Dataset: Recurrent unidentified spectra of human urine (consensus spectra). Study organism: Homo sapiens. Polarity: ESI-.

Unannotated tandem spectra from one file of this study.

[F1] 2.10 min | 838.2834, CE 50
60.991 [20]
88.986 [100]

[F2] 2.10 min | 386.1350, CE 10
144.067 [1]
161.987 [5]
200.965 [2]
219.078 [27]
273.964 [5]
314.002 [3]
318.051 [1]
319.002 [1]
341.030 [1]
386.134 [100]

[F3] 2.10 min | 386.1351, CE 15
144.067 [6]
161.987 [12]
219.078 [100]
319.002 [3]
341.031 [8]
386.134 [62]

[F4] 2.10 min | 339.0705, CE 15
96.960 [9]
120.012 [53]
128.035 [4]
161.987 [16]
162.023 [16]
176.038 [2]
219.077 [6]
235.001 [2]
293.001 [13]
339.069 [100]

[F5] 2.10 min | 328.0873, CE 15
79.957 [1]
113.024 [2]
161.986 [14]
175.025 [1]
328.086 [100]

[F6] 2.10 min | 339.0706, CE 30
82.030 [5]
96.960 [18]
120.012 [100]
157.077 [6]
161.986 [12]
162.023 [15]
219.077 [4]
293.001 [9]

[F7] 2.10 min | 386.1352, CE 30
144.046 [4]
144.067 [20]
157.077 [100]
161.987 [20]
175.088 [11]
201.067 [13]
219.078 [94]

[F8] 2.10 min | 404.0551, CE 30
82.030 [13]
161.987 [100]

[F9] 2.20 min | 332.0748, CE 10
113.024 [1]
156.041 [1]
161.986 [1]
289.068 [4]
332.074 [100]

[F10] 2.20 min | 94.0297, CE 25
66.035 [6]
94.030 [100]

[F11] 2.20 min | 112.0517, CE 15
68.002 [1]
112.051 [100]

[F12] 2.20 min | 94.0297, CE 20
66.035 [2]
94.030 [100]
